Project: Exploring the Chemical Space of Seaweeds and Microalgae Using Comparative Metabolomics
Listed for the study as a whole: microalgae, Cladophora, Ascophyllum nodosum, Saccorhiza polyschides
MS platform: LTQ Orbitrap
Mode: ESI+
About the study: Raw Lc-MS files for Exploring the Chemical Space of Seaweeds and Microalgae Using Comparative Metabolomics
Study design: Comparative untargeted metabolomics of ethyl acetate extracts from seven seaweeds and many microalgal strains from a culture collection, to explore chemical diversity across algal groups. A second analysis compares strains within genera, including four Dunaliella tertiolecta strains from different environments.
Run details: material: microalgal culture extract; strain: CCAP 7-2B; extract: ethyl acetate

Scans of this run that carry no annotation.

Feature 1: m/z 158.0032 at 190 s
158.0028|999
106.9921|243
125.0027|153
97.0076|134
78.9971|90
143.8157|90
130.8341|67
140.9273|64
75.9971|63
125.8549|60
70.0079|59
124.1456|57

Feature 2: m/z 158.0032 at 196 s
158.0027|999
106.9921|285
125.0024|191
97.0076|156
92.9926|53
79.0142|53
101.9081|52
69.9127|49
58.9732|46
67.8927|45

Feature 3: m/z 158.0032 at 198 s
158.0027|999
106.9920|247
97.0078|125
125.0024|122
78.9970|82
142.0286|65
101.1004|61
63.9370|56
88.0154|51

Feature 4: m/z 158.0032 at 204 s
158.0026|999
106.9921|244
125.0025|164
97.0074|134
78.9972|101
140.0591|76
69.9483|69
82.9874|68
53.9561|64
111.0558|62
67.0100|60
120.9818|56
50.9911|54
155.1767|52

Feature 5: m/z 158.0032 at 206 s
158.0028|999
106.9920|235
125.0024|172
97.0078|107
135.9698|77
60.0809|75
143.8136|74
155.8469|71
78.9975|67
76.8842|63
82.9298|63
121.8515|61
152.1495|60
125.0157|59
71.9974|58
67.0995|57
114.8871|53

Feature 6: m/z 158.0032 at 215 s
158.0028|999
106.9921|263
125.0028|142
97.0075|119
78.9972|78
89.0689|64
125.8663|64
125.9264|59
145.8268|55
60.9263|54

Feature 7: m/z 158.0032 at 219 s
158.0028|999
106.9920|191
97.0077|157
125.0024|147
115.0777|65
122.1194|64
137.9789|58
52.0501|57
51.9106|55
105.8632|52
143.8161|51
60.9177|48

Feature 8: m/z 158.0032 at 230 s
158.0027|999
106.9921|213
125.0023|107
97.0075|96
78.0539|58
66.9316|55
52.9766|54
153.8472|53
89.0608|52
134.9782|51
124.9667|49
62.0006|48
80.1054|47

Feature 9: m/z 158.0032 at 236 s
158.0028|999
106.9920|269
125.0026|152
97.0079|135
78.9971|110
143.8132|69
119.9614|67
74.9183|63
103.0278|59
59.9558|56
154.0872|55
59.0241|51

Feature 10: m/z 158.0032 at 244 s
158.0028|999
106.9921|177
125.0028|154
97.0078|132
78.9971|91
113.0529|74
114.9003|73
99.0214|56
68.0032|55
77.9577|55
104.0338|55
66.9662|53
79.0448|52
120.9404|51

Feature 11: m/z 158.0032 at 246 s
158.0028|999
106.9919|225
125.0024|160
97.0078|90
111.0040|64
65.0869|61
135.1554|57
56.9654|56
135.9268|55
92.9528|54
81.8878|51
54.9512|46
67.0422|46

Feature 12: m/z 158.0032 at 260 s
158.0027|999
106.9920|236
125.0022|121
97.0077|112
101.1122|63
146.9355|62
97.1345|58
87.0545|58
118.9594|57
119.1394|52
61.0760|51
139.9019|48

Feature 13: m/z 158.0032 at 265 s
158.0027|999
106.9921|288
125.0026|201
97.0077|155
145.1772|93
143.8121|74
56.8989|72
85.0706|67
58.9403|65
67.0950|65
127.1490|64
149.9353|63
108.1477|63
111.9528|62
124.9331|61
92.0227|58
66.9144|54

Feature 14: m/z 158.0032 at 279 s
158.0028|999
106.9920|277
125.0026|180
97.0075|118
130.8956|70
90.9559|69
81.9111|63
61.9860|61
133.0489|60
144.8388|58

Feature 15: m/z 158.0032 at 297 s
158.0028|999
106.9921|211
125.0026|145
97.0075|106
153.8056|68
109.0642|65
87.9783|65
125.8654|60
70.0607|58
112.9953|57
116.9096|52

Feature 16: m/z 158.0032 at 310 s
158.0028|999
106.9921|219
125.0027|179
97.0078|116
81.0503|74
151.8884|66
149.8455|60
118.1185|59
110.9466|58
74.9541|54
67.9003|52

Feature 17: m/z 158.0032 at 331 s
158.0028|999
106.9919|201
125.0027|182
97.0077|136
70.0100|78
97.1103|74
143.8267|71
133.9316|61
127.9226|60
137.0024|60
117.8908|60
115.8724|56
125.0263|55

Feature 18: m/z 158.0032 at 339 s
158.0028|999
125.0026|165
106.9919|164
97.0076|135
77.0937|72
143.8192|69
69.9961|68
105.0388|66
69.0257|65
55.9997|64
112.8756|63
57.9781|61
65.0758|60
109.0477|57
82.9556|56
114.8862|50

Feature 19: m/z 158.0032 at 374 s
158.0034|999
106.9924|189
125.0029|123
97.0082|111
133.0613|66
143.0786|65
118.9634|62
143.8921|62
78.0527|61
115.0652|59
84.9564|58
101.0030|55
70.9378|53
119.0727|52
50.9702|51

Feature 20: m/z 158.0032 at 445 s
158.0027|999
106.9920|198
125.0025|159
97.0079|121
78.9971|97
120.1294|71
85.8877|67
152.0459|67
54.0410|65
70.0439|63
152.0063|62
92.0128|60
107.8482|59
133.0794|55

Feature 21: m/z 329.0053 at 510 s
252.9974|999
251.0005|497
174.9924|463
204.7935|326
98.9845|273
176.9896|191
284.0674|170
258.1877|77
258.2110|72
204.8783|69
258.1514|63
197.2191|57
143.9053|45
207.7646|45
176.0594|44
187.2205|43
91.0123|40
315.9939|40
81.0359|40
102.0585|40
258.8256|39

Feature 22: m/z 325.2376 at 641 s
233.1897|999
204.7960|347
215.1794|332
284.0665|182
191.1801|148
258.2682|83
204.8809|72
249.8961|64
258.1363|64
279.2103|58
258.1975|57
161.1655|54
302.3782|53
120.0625|50
172.9078|49
239.2938|49
196.1117|47
193.0912|47
116.1173|46
244.1947|45
245.1065|44
179.2028|42

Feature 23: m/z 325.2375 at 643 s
233.1902|999
204.7992|353
215.1801|331
284.0668|162
191.1804|121
251.2011|108
258.2874|61
274.2516|57
310.7449|55
140.0544|53
208.0667|50
140.1188|49
195.0879|49
94.0916|49
266.7364|48
121.0207|47
291.2464|46
188.9578|45
109.0571|44
102.9693|44
282.1895|43
296.9699|42

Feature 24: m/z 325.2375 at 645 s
233.1898|999
215.1793|351
204.7993|318
284.0664|163
191.1799|125
251.2003|85
204.8848|66
204.7900|61
302.3595|59
190.1556|48
316.9875|47
131.8264|46
206.1098|44
198.9919|43
309.9712|42
260.2626|41
307.3365|41
179.2053|40
307.3152|40
215.9937|39
77.8937|33

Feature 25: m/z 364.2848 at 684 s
364.2842|999
204.8020|257
284.0670|144
204.7929|75
328.9736|71
335.0586|69
91.0711|69
258.1614|63
199.0065|61
258.2121|56
161.1964|50
251.8701|50
323.0710|49
258.1815|42
105.0812|41
276.3365|41
277.0442|41
249.8195|41
252.2198|40
226.2232|40
91.9178|40
241.0250|39

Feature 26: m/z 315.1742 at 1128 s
117.0698|999
204.7970|344
193.1012|211
284.0658|196
204.7875|89
204.8816|84
204.8180|76
274.2507|67
251.8770|65
119.0311|56
107.0642|55
161.2011|54
242.2609|53
258.1977|53
298.3663|50
85.9106|49
310.8791|49
251.9259|48
189.9376|48
118.1117|46
205.0650|41

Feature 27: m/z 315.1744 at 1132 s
117.0699|999
193.1009|230
204.7903|229
284.0659|128
258.2334|53
204.8749|46
258.2687|40
258.1735|38
304.0090|36
92.8910|35
258.2881|34
160.8503|33
87.8672|32
201.1508|30
240.9557|30
179.9320|30
87.0285|29
141.1134|29
188.0549|29
244.2404|29
218.0560|28
171.0376|25

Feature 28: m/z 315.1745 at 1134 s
117.0699|999
193.1011|216
204.7938|205
284.0663|118
258.1566|44
204.8789|44
258.1765|43
258.3106|42
204.8124|42
258.2564|39
199.0140|38
175.1979|38
282.8034|38
251.8770|35
161.1996|34
87.0528|31
309.1669|31
292.2397|30
204.7721|30
156.8498|30
125.1350|29
93.0725|28

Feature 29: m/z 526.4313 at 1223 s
327.2007|999
204.7946|357
391.2852|190
284.0661|155
328.8704|81
204.8794|60
492.4959|60
238.2247|58
275.8590|57
258.2621|57
198.9463|56
489.8409|53
258.1587|52
484.2565|51
258.1809|48
209.8839|47
358.8359|47
497.9213|46
282.8588|46
231.2221|45
200.1436|41

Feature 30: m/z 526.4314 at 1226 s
327.2008|999
204.7970|294
391.2833|219
284.0673|157
418.4973|86
258.2686|80
198.9519|62
472.4448|61
251.7968|60
373.2896|60
472.3947|57
143.8123|55
435.9710|55
165.9089|54
302.1274|50
204.8120|48
368.1983|48
189.9084|46
380.1907|46
282.3148|46
354.1783|46
249.8900|45

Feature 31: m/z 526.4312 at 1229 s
327.2005|999
204.7989|369
391.2837|259
284.0667|195
204.7892|151
472.4691|83
258.2023|75
161.1559|73
335.0477|72
274.2675|67
258.2631|64
328.8886|64
389.4189|63
193.1603|61
472.4473|61
258.3070|60
222.8409|58
178.7987|58
138.8863|57
473.4779|57
236.2294|57
204.8156|56

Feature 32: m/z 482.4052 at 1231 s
283.1747|999
204.7984|344
284.0669|161
472.4668|79
249.8995|66
161.1610|63
264.7230|62
258.2010|59
258.2562|58
198.9664|54
431.9937|52
310.9593|52
287.2555|50
149.8259|49
285.2803|47
258.0036|47
251.8220|47

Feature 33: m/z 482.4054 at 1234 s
283.1746|999
204.7999|342
284.0654|194
258.2472|82
204.8150|80
204.7915|77
472.4675|76
274.2661|65
429.0538|62
258.2279|61
249.8993|58
302.3768|56
414.4215|52
441.2038|51
214.0883|50
294.1492|49
179.8876|49
165.1257|48
257.8520|48
161.1878|44
471.8333|44
126.9942|43

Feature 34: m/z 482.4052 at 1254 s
283.1745|999
204.7990|295
391.2827|199
284.0660|181
204.7897|103
125.8679|74
258.2750|71
274.2842|66
204.8839|65
143.8287|61
328.8641|59
293.2385|55
262.9709|53
459.2538|53
249.9154|52
373.3332|52
198.9411|52
303.9459|49
205.0593|47
125.1268|47
287.3067|45
439.8065|44

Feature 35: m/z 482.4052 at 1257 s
283.1746|999
204.7968|309
284.0659|138
204.8153|82
472.4646|71
204.7869|68
258.2426|67
274.2667|59
323.2472|55
257.3066|54
335.0457|53
273.3303|53
154.1299|53
122.1250|50
272.2425|47
137.1427|46
362.0195|46
291.8606|46
167.8065|45
314.1081|45
258.0865|43
458.9948|43

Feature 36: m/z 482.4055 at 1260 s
283.1754|999
204.7989|361
391.2843|341
284.0668|230
249.8940|118
204.8116|97
418.5085|94
472.4530|89
258.1953|85
274.2596|83
198.9419|76
258.2361|73
389.4669|65
258.2163|64
164.9722|62
270.2229|62
133.1333|59
281.9566|59
335.7295|59
218.0564|58
199.0931|58
280.6928|57

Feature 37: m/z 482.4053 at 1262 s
283.1748|999
204.7985|372
391.2838|288
284.0667|220
204.7892|165
204.8830|106
472.4404|91
418.4845|86
258.1671|77
258.2708|75
251.7776|73
161.1521|68
428.6912|67
469.7536|67
258.0785|64
190.2399|63
262.3082|62
146.9060|60
206.1412|59
258.1984|59
258.2069|58
258.2563|58

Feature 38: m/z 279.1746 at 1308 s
133.0647|999
204.8055|274
279.1741|165
149.0237|152
204.8913|69
173.0963|67
186.1705|47
244.7497|43
120.0367|41
143.8239|41
251.8272|40
72.0204|38
123.0179|38
173.9809|37
234.1250|37
128.8366|37
76.9102|37
159.0688|37
131.1406|34
215.8711|34
88.9293|34
65.9074|33

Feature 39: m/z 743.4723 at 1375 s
581.4184|999
204.8127|257
391.2835|180
284.0671|166
472.4954|67
489.3682|65
251.8426|63
644.7194|62
743.4701|62
204.8972|54
258.2512|52
204.8032|50
204.8293|47
272.8116|46
198.9873|45
574.1282|44
617.1351|44
526.0303|43
462.1749|43
609.7472|41
335.0639|41
366.0762|39

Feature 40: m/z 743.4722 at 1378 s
581.4186|999
204.8077|132
743.4713|106
284.0662|82
391.2826|76
563.4080|60
644.7281|56
489.3719|45
707.4467|38
335.0519|37
204.8177|33
204.8936|32
408.1422|32
258.8430|31
258.2559|29
655.2253|29
557.9410|29
249.9104|28
659.8085|27
666.9617|27
389.7164|27
543.3009|26

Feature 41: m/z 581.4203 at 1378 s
489.3716|999
204.8129|363
471.3619|351
507.3821|251
581.4185|235
284.0665|192
328.9471|102
373.3191|75
472.4839|70
198.9936|65
258.2846|65
561.4965|65
287.1444|63
537.5770|62
258.3263|59
244.1215|59
491.4807|57
341.9757|57
425.7169|57
545.3953|57
461.3806|56
258.3134|56

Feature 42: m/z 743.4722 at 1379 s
582.4221|999
204.8109|391
391.2836|324
284.0661|210
644.7300|155
581.4180|150
204.8023|109
472.5001|106
258.1187|92
328.9439|91
274.2876|78
588.1358|74
258.2484|70
670.6643|69
678.3721|68
520.5021|66
204.8944|66
258.3124|66
254.3054|64
425.9020|63
249.9154|63
706.0385|62

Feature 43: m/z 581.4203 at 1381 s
489.3717|999
471.3618|348
581.4188|344
204.8108|319
507.3814|241
391.2833|189
284.0662|173
204.8009|131
204.8222|98
549.0610|65
335.0718|65
258.2373|63
258.7213|61
258.3104|60
294.9146|59
463.4424|56
274.2913|53
279.1888|52
557.4009|52
453.3476|52
521.7869|50
309.7094|45

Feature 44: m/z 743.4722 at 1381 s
582.4222|999
204.8089|306
391.2840|231
284.0666|186
581.4172|162
204.7998|116
418.5126|107
644.7250|102
537.5587|101
258.3085|92
472.4621|86
335.0407|80
373.3034|79
328.9424|74
613.0803|69
428.6985|67
584.1362|67
414.3521|65
447.7265|65
249.8967|64
258.2415|63
467.1285|62

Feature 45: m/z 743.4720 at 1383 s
581.4185|999
204.8099|125
743.4722|116
391.2850|73
284.0661|64
489.3723|55
644.7186|40
472.4662|32
563.4053|32
198.9861|31
204.8001|31
204.7947|29
579.3978|28
689.4385|27
715.7050|27
406.2363|25
707.4481|24
198.9431|23
383.1051|23
639.6561|23
672.2136|22
647.5969|22

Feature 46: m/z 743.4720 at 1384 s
582.4223|999
204.8135|351
391.2842|264
284.0664|168
581.4174|133
644.6906|125
472.4924|98
373.3269|94
258.2917|73
274.2850|69
714.0316|68
258.2642|67
258.3261|65
474.8774|64
231.7859|61
695.3917|60
268.7650|60
670.2905|60
304.2617|60
574.7776|58
390.8087|57
637.8624|56

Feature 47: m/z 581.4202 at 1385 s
489.3717|999
204.8121|479
471.3602|400
581.4197|277
507.3814|276
284.0659|205
472.4879|99
258.2370|95
204.8973|86
258.1517|82
258.3037|76
249.9116|73
258.2818|70
212.7508|68
193.8983|66
237.0840|66
359.0931|66
418.0633|65
453.4068|62
257.9680|59
183.1046|57
165.9239|55

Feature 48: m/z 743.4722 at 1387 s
581.4189|999
204.8155|242
391.2828|209
284.0666|140
743.4690|80
328.9340|73
644.7144|70
527.0789|57
472.4585|56
335.0422|54
274.2623|54
258.2120|51
258.2781|50
681.4386|44
397.9481|43
705.4229|43
497.8038|42
328.1856|41
660.4470|41
306.7458|41
194.1454|41
348.9293|40

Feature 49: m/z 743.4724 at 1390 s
581.4189|999
204.8136|354
391.2831|287
284.0658|201
644.7059|121
537.5728|106
204.8039|99
298.0543|75
472.4790|71
258.2132|62
468.5067|61
731.0661|60
346.1362|59
274.2701|59
696.7418|58
266.2825|55
247.2530|55
617.1251|54
258.3076|53
332.1251|53
462.8880|53
226.1045|50

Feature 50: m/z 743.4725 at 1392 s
581.4189|999
204.8166|412
391.2827|292
284.0669|209
644.6962|179
472.4726|126
258.2155|81
204.9012|81
584.9258|69
260.9877|68
204.8318|65
589.4720|65
731.1210|64
453.7523|64
593.0453|63
258.1530|60
276.8303|60
654.0097|56
211.0373|54

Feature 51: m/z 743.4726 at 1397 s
581.4186|999
204.8146|441
391.2841|291
284.0661|235
644.7676|130
472.4057|126
249.8670|103
204.7961|99
373.2558|96
204.8049|95
623.1198|95
612.3226|77
469.2965|74
198.9979|73
597.6675|73
258.2933|73
716.3751|72
335.0312|71
323.0273|67
204.9002|65
226.9167|64
469.9038|64

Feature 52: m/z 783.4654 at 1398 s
783.4631|999
489.2438|315
535.2876|158
391.2816|114
284.0664|114
644.7153|82
418.4738|69
258.2711|67
472.4229|53
537.5114|52
302.3488|42
335.0078|40
768.5208|39
527.8338|39
325.3889|36
556.5781|36
577.1459|36
530.9724|35
333.2932|35
211.1398|35
359.8043|34
522.5352|33

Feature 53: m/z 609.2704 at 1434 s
531.2378|999
559.2330|292
204.8077|197
391.2831|121
515.2428|112
284.0658|108
258.2776|51
204.8156|48
204.8938|45
251.8786|39
273.8094|35
537.5934|33
551.1700|33
223.7986|31
203.7703|31
426.1234|30
422.1480|29
524.8181|29
199.0150|29
227.1259|29
191.7809|28
549.3433|28

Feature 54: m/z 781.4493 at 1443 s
781.4478|999
489.2443|360
533.2705|158
391.2836|156
284.0666|143
537.5332|69
644.8732|64
472.4492|58
418.4922|54
329.0207|52
636.0558|46
620.7245|44
685.3829|43
473.1987|42
487.3495|41
364.1842|39
263.1728|39
529.2119|39
448.8686|39
721.1788|39
215.9968|38
513.3022|38

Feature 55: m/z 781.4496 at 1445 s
781.4479|999
489.2448|263
284.0675|254
391.2831|242
644.8304|148
533.2693|94
258.2536|92
537.5546|83
472.4640|81
715.6803|77
251.8864|77
373.3063|75
258.0848|73
302.3769|71
341.7164|64
517.3521|63
258.3098|63
307.6888|61
404.2444|60
346.9465|58
561.4908|58
220.1464|56

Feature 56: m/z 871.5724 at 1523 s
871.5699|999
593.2748|154
284.0662|151
391.2840|130
644.8017|85
328.9813|60
418.5041|50
805.5754|48
247.7472|47
258.2847|46
258.2018|42
274.2593|41
840.3680|40
712.3731|40
258.2528|40
657.8937|39
707.7096|38
448.1361|38
674.4937|37
604.8252|36
238.2903|36
781.2816|36

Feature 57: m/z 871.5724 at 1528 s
871.5704|999
391.2833|167
284.0662|147
593.2746|137
644.8137|73
472.4701|54
258.3136|53
328.9862|51
850.0209|49
258.2659|48
282.2778|43
227.9467|43
541.7208|42
840.7869|39
480.4638|38
590.4020|38
718.5466|36
853.9961|36
498.5304|36
248.8016|34
307.6675|33
397.9136|32

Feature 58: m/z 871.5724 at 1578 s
871.5705|999
593.2738|146
284.0659|101
391.2840|87
644.6329|43
251.8069|40
537.5214|40
418.4866|38
753.9248|34
689.2341|33
715.6400|33
373.2824|33
805.6100|33
258.2468|32
707.5408|32
376.8160|32
751.4098|32
284.9742|32
650.7988|31
258.2787|31
572.7938|31
694.7743|30

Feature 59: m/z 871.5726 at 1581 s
871.5705|999
593.2738|148
284.0661|105
391.2837|96
644.6531|79
840.8111|47
533.2489|46
472.4656|43
373.3044|43
805.6040|43
258.2683|41
741.7212|37
517.3607|35
335.0421|35
328.9117|35
358.9763|34
772.4797|34
815.2153|34
743.7621|34
249.8994|33
258.2288|33
367.7220|33

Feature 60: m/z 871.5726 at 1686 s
594.2785|999
284.0664|844
644.6994|486
472.4235|335
251.8362|312
641.0364|297
533.8562|290
373.2711|274
593.2750|272
391.2873|267
362.8419|251
805.6133|250
505.3180|246
820.7065|245
537.5051|243
580.6151|231
816.0532|229
249.8860|228
606.0170|227
258.2712|222
705.0867|220
459.3166|216

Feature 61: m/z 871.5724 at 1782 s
284.0664|999
472.4667|713
594.2764|588
644.7229|559
373.3045|512
258.2868|505
843.8514|480
249.8971|473
753.9587|420
706.0101|400
418.5150|397
353.0029|382
783.2684|359
708.3531|355
738.1964|355
375.8960|354
234.8332|352
373.0424|351
287.8118|350
458.4478|348
721.8728|345
737.6841|338

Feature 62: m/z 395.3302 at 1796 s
311.2360|999
293.2256|800
307.2410|471
251.1790|319
269.2256|261
269.1889|201
325.2512|195
335.2726|185
204.8292|155
237.1632|151
253.1942|124
211.1477|105
265.1945|103
284.0652|102
199.1473|85
279.2097|81
337.2877|78
321.2575|73
239.1788|66
204.8217|66
223.1491|62
271.2052|61

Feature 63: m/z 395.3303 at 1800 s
311.2359|999
293.2256|899
251.1787|461
307.2413|381
204.8300|339
269.2253|286
269.1894|229
284.0673|164
325.2516|148
335.2719|141
283.2419|114
253.1945|113
271.2043|96
237.1626|92
279.2095|90
225.1643|85
258.2974|72
258.2777|70
321.2579|65
337.2890|65
213.1626|63
373.3281|61
